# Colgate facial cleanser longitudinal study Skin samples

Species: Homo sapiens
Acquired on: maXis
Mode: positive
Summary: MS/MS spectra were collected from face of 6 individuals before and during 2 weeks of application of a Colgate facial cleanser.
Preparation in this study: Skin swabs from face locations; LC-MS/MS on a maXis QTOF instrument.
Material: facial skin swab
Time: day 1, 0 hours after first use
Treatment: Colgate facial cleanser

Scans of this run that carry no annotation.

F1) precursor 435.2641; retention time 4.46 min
(111.077 | 2535);(137.092 | 1769);(145.053 | 3444);(177.085 | 1148);(189.128 | 3156);(213.150 | 3444);(255.226 | 5311);(261.126 | 2392);(290.165 | 2392);(291.013 | 3060);(302.983 | 1769);(317.222 | 3970);(319.123 | 2249);(323.240 | 1578);(325.072 | 2678);(357.195 | 2870);(358.814 | 1196);(361.708 | 861);(362.255 | 2966);(375.141 | 2153);(377.126 | 2774);(397.292 | 1769);(402.277 | 2678);(415.227 | 1100);(416.139 | 3060);(419.249 | 2774);(433.218 | 1387);(433.254 | 10000)

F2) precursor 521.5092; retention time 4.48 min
(131.081 | 2067);(164.122 | 2237);(174.110 | 2785);(182.091 | 2700);(191.063 | 2193);(217.148 | 3459);(221.146 | 2490);(223.096 | 2490);(223.899 | 2743);(239.048 | 2278);(261.113 | 2532);(267.152 | 4177);(291.159 | 2110);(302.689 | 2447);(309.170 | 2152);(324.193 | 2617);(331.185 | 2067);(337.108 | 2364);(360.941 | 2152);(376.233 | 3206);(405.210 | 2532);(433.251 | 2193);(483.949 | 2067);(485.320 | 2067);(498.126 | 3291);(505.316 | 4304);(519.269 | 5740);(519.333 | 10000)

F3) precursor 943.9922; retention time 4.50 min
(125.060 | 1637);(171.094 | 1663);(171.113 | 1151);(183.063 | 1227);(215.141 | 1329);(221.118 | 1125);(223.132 | 1714);(263.087 | 1279);(271.144 | 1586);(293.080 | 1765);(293.171 | 1254);(320.114 | 1227);(377.039 | 1202);(383.236 | 1355);(393.134 | 1381);(399.096 | 1151);(407.234 | 1329);(415.258 | 1125);(437.186 | 1227);(441.279 | 1305);(453.169 | 1663);(507.312 | 1125);(521.340 | 1995);(555.307 | 1483);(562.274 | 1254);(583.307 | 1177);(721.191 | 1227);(943.995 | 10000)

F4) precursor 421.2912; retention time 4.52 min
(95.079 | 429);(169.104 | 677);(181.119 | 1107);(197.127 | 443);(219.082 | 650);(234.111 | 359);(275.168 | 332);(281.175 | 567);(289.139 | 816);(295.144 | 387);(331.217 | 623);(335.137 | 180);(338.232 | 733);(363.199 | 443);(369.685 | 208);(376.218 | 996);(393.219 | 802);(403.281 | 955);(404.284 | 387);(405.286 | 401);(419.247 | 1757);(421.293 | 10000)

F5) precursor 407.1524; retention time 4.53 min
(156.094 | 773);(163.145 | 2174);(165.082 | 2656);(173.123 | 2416);(185.095 | 2416);(193.128 | 2512);(225.028 | 531);(225.982 | 580);(237.106 | 2416);(251.115 | 2705);(257.041 | 2174);(257.179 | 2705);(259.149 | 2512);(261.101 | 4397);(291.207 | 2367);(293.173 | 2463);(339.162 | 1111);(362.191 | 1981);(368.156 | 1740);(371.220 | 2125);(379.186 | 1787);(387.274 | 3237);(389.191 | 3188);(405.159 | 2367);(405.197 | 5459);(405.229 | 4155);(407.151 | 10000)

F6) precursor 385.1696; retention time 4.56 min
(106.037 | 1091);(109.106 | 2234);(131.006 | 1168);(155.034 | 1523);(175.089 | 1421);(191.101 | 837);(223.134 | 1117);(225.110 | 1421);(230.804 | 812);(235.168 | 1091);(239.137 | 2030);(240.230 | 1726);(261.155 | 1345);(265.209 | 1142);(280.127 | 863);(280.196 | 1599);(289.184 | 812);(299.136 | 1472);(307.138 | 863);(313.130 | 1168);(326.192 | 1117);(343.209 | 10000);(344.217 | 2437);(351.226 | 2310);(355.113 | 939);(364.989 | 1726);(367.245 | 939);(383.205 | 1980)

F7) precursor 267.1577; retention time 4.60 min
(109.061 | 797);(111.114 | 2551);(177.124 | 1071);(205.120 | 1344);(242.159 | 2118);(249.170 | 1048);(265.142 | 843);(267.162 | 10000)

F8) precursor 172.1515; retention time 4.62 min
(114.091 | 1908);(115.088 | 1206);(128.107 | 10000);(142.121 | 4473);(150.017 | 1644);(154.123 | 1053);(156.140 | 3093);(168.140 | 1228);(170.155 | 2698);(172.152 | 4824)

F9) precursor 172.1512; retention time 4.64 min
(100.075 | 1116);(104.069 | 1510);(114.092 | 6016);(126.091 | 875);(128.106 | 10000);(129.113 | 460);(140.107 | 3743);(142.123 | 5884);(156.137 | 3108);(157.141 | 1619);(168.138 | 3218);(170.156 | 1969);(172.151 | 5449)

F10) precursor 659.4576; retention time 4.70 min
(103.039 | 731);(121.064 | 804);(173.081 | 853);(181.164 | 779);(198.030 | 840);(199.124 | 767);(225.136 | 718);(225.194 | 646);(227.139 | 634);(262.214 | 1133);(265.152 | 621);(295.238 | 877);(307.259 | 621);(315.194 | 585);(333.142 | 585);(337.120 | 792);(339.163 | 816);(339.188 | 670);(343.186 | 585);(347.199 | 585);(365.274 | 10000);(366.265 | 560);(367.291 | 718);(369.156 | 865);(373.228 | 634);(419.254 | 950);(639.419 | 731);(657.362 | 901)

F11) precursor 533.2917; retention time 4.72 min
(183.107 | 1272);(210.152 | 1221);(224.166 | 1730);(241.100 | 1527);(251.135 | 2010);(255.163 | 1781);(255.240 | 1807);(267.158 | 1298);(285.180 | 1375);(292.236 | 1272);(301.214 | 1272);(307.167 | 1171);(309.162 | 1145);(329.159 | 2316);(335.185 | 1119);(353.127 | 2061);(393.220 | 2367);(417.188 | 1680);(419.201 | 1119);(419.255 | 1221);(461.244 | 1603);(487.165 | 1628);(495.329 | 1247);(497.297 | 1323);(499.367 | 1577);(531.253 | 2112);(531.296 | 1247);(533.292 | 10000)

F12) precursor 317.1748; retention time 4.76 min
(97.096 | 323);(125.133 | 631);(149.062 | 1655);(179.073 | 898);(193.090 | 673);(203.019 | 547);(207.107 | 2272);(217.197 | 519);(219.133 | 266);(221.114 | 1150);(225.116 | 477);(235.204 | 407);(253.272 | 210);(257.244 | 729);(277.189 | 856);(280.240 | 477);(299.168 | 10000);(317.178 | 5063)

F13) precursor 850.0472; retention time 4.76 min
(227.924 | 372);(236.962 | 204);(245.932 | 235);(247.006 | 228);(248.916 | 457);(299.930 | 388);(319.930 | 475);(320.916 | 202);(359.951 | 231);(431.941 | 243);(451.954 | 453);(543.955 | 323);(563.944 | 202);(563.988 | 226);(655.978 | 350);(675.983 | 954);(695.987 | 235);(808.000 | 10000);(809.005 | 1896);(850.039 | 1880)

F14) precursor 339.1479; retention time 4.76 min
(125.130 | 5504);(140.151 | 6357);(165.055 | 3643);(167.105 | 4807);(171.116 | 5582);(183.134 | 2404);(196.209 | 5738);(198.997 | 10000);(200.987 | 3025);(208.111 | 4266);(223.167 | 4109);(239.083 | 4730);(260.171 | 5348);(279.173 | 3721);(295.126 | 5816);(302.193 | 4109);(320.162 | 3412);(322.261 | 3256);(337.108 | 6590)

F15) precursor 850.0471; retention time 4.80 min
(228.912 | 207);(236.966 | 254);(245.936 | 556);(297.934 | 219);(319.935 | 533);(321.938 | 254);(324.936 | 356);(359.951 | 284);(451.951 | 396);(523.951 | 265);(543.955 | 405);(543.991 | 275);(563.968 | 631);(655.973 | 554);(675.981 | 901);(807.999 | 10000);(809.004 | 1197);(810.023 | 233);(850.046 | 2812)

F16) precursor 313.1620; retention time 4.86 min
(105.035 | 261);(149.062 | 1080);(155.839 | 168);(191.037 | 201);(227.082 | 374);(230.249 | 163);(237.116 | 331);(247.153 | 174);(267.189 | 174);(275.259 | 315);(279.167 | 81);(293.170 | 293);(294.217 | 282);(296.244 | 402);(311.249 | 261);(313.163 | 10000)

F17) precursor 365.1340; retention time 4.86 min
(84.081 | 1060);(103.037 | 975);(171.138 | 2020);(172.146 | 1003);(179.107 | 1172);(194.127 | 1074);(239.123 | 494);(245.114 | 1017);(249.148 | 607);(263.191 | 593);(264.232 | 522);(278.149 | 692);(279.158 | 396);(295.222 | 692);(309.200 | 777);(324.136 | 1285);(338.248 | 537);(345.229 | 649);(347.210 | 1595);(363.177 | 734);(363.225 | 452);(363.253 | 480);(365.137 | 10000)

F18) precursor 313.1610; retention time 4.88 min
(149.058 | 3091);(175.143 | 777);(189.107 | 583);(201.126 | 663);(213.155 | 777);(223.138 | 1359);(224.132 | 842);(275.195 | 955);(277.180 | 647);(295.185 | 518);(311.218 | 534);(313.163 | 10000)

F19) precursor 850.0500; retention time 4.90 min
(229.931 | 240);(236.963 | 206);(245.938 | 526);(246.928 | 291);(248.920 | 248);(249.902 | 215);(297.117 | 271);(339.953 | 269);(411.938 | 325);(431.945 | 394);(480.021 | 233);(543.956 | 381);(563.970 | 589);(635.960 | 204);(655.968 | 293);(675.979 | 869);(693.985 | 423);(695.982 | 217);(808.003 | 10000);(809.012 | 1423);(810.045 | 269);(850.048 | 4407)

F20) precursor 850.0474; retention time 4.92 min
(228.913 | 289);(245.940 | 202);(320.914 | 304);(339.941 | 246);(349.984 | 229);(359.949 | 408);(391.940 | 291);(431.946 | 241);(543.980 | 306);(563.966 | 458);(635.981 | 227);(655.981 | 277);(675.977 | 1544);(676.967 | 281);(808.000 | 10000);(809.008 | 1693);(850.044 | 3193)

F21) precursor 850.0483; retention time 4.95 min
(248.918 | 255);(317.934 | 214);(319.932 | 425);(359.948 | 420);(371.982 | 206);(409.944 | 236);(431.957 | 316);(451.946 | 222);(543.959 | 491);(563.957 | 576);(583.972 | 321);(599.294 | 233);(655.973 | 313);(675.977 | 826);(808.000 | 10000);(809.002 | 1234);(850.049 | 4009)

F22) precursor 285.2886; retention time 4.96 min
(87.042 | 984);(127.108 | 567);(131.086 | 920);(171.040 | 416);(175.116 | 1172);(183.104 | 630);(201.051 | 3088);(201.965 | 643);(209.188 | 429);(231.135 | 517);(239.201 | 769);(240.233 | 10000);(241.234 | 416);(243.228 | 1665);(249.169 | 731);(258.226 | 1110);(267.177 | 870);(283.154 | 820);(285.286 | 6543)

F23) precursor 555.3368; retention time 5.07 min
(95.083 | 595);(120.957 | 1161);(121.085 | 389);(133.086 | 551);(137.058 | 470);(147.105 | 456);(153.087 | 375);(157.085 | 492);(171.138 | 10000);(172.142 | 1139);(183.099 | 676);(191.102 | 389);(193.153 | 367);(195.135 | 558);(199.100 | 389);(201.093 | 786);(221.121 | 434);(229.104 | 367);(239.228 | 426);(240.249 | 485);(283.163 | 514);(289.150 | 919);(289.182 | 367);(303.222 | 463);(339.288 | 529);(371.209 | 397);(453.275 | 419);(553.259 | 375)

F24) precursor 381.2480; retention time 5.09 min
(86.060 | 392);(87.040 | 247);(89.057 | 1082);(107.083 | 289);(121.099 | 247);(124.994 | 299);(127.108 | 453);(133.089 | 2452);(155.101 | 433);(171.137 | 10000);(172.138 | 1510);(174.144 | 361);(175.093 | 598);(177.115 | 2086);(178.110 | 206);(189.124 | 227);(219.115 | 237);(221.134 | 649);(229.935 | 211);(239.150 | 644);(263.164 | 227);(265.162 | 443);(283.184 | 227);(287.233 | 320);(291.178 | 227);(309.197 | 258);(327.197 | 701);(353.222 | 386)

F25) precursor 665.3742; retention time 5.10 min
(124.077 | 575);(147.115 | 441);(166.050 | 421);(167.076 | 718);(172.135 | 489);(183.098 | 441);(220.984 | 469);(246.137 | 479);(281.149 | 421);(288.138 | 431);(297.181 | 498);(300.155 | 421);(307.194 | 469);(309.908 | 680);(341.140 | 1092);(353.157 | 603);(357.187 | 441);(368.115 | 508);(393.112 | 441);(396.142 | 489);(403.137 | 1447);(418.248 | 460);(479.225 | 508);(585.448 | 460);(607.364 | 1159);(608.375 | 565);(645.353 | 460);(665.371 | 10000)

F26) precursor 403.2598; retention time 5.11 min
(89.058 | 638);(90.067 | 358);(127.113 | 335);(133.085 | 1903);(136.103 | 275);(149.130 | 297);(161.026 | 280);(171.071 | 413);(171.137 | 10000);(172.140 | 1183);(173.076 | 319);(173.143 | 303);(175.095 | 286);(175.150 | 539);(176.120 | 319);(177.114 | 765);(211.162 | 303);(211.931 | 275);(219.117 | 369);(236.102 | 258);(261.189 | 358);(310.186 | 363);(341.138 | 407);(362.112 | 391);(375.117 | 341);(380.119 | 424);(385.272 | 330);(398.130 | 451)

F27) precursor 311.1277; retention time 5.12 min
(95.082 | 2087);(121.063 | 1650);(127.107 | 1718);(142.941 | 1818);(151.111 | 1986);(169.102 | 2189);(171.116 | 775);(185.098 | 2357);(193.120 | 1718);(205.137 | 1246);(205.174 | 370);(251.104 | 1953);(259.211 | 1750);(265.223 | 1718);(275.202 | 3301);(277.182 | 1818);(277.222 | 1212);(289.190 | 1818);(295.164 | 640);(309.283 | 2323);(311.131 | 10000)

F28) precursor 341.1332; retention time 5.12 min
(110.100 | 894);(113.100 | 1375);(131.082 | 327);(142.939 | 1683);(143.105 | 1100);(151.110 | 1323);(163.075 | 10000);(183.098 | 825);(183.177 | 1031);(190.948 | 962);(215.176 | 687);(240.231 | 1478);(261.240 | 344);(265.224 | 1340);(279.153 | 825);(285.225 | 790);(287.197 | 894);(300.164 | 1083);(305.242 | 790);(319.185 | 790);(322.205 | 739);(325.224 | 567);(325.287 | 1014);(339.217 | 876);(341.133 | 4966)

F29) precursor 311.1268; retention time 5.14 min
(147.113 | 1379);(155.103 | 1356);(168.104 | 1379);(183.137 | 920);(186.069 | 368);(189.130 | 1104);(193.116 | 391);(227.180 | 782);(264.208 | 1288);(273.188 | 828);(277.217 | 1149);(291.229 | 1265);(292.193 | 897);(293.203 | 2460);(294.213 | 920);(294.281 | 1541);(295.221 | 644);(311.129 | 10000)

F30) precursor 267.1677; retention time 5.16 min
(98.983 | 10000);(114.851 | 1566);(153.125 | 3333);(163.105 | 3093);(167.106 | 1486);(173.200 | 482);(193.123 | 2208);(205.159 | 803);(225.128 | 1768);(239.162 | 2529);(262.098 | 2089)
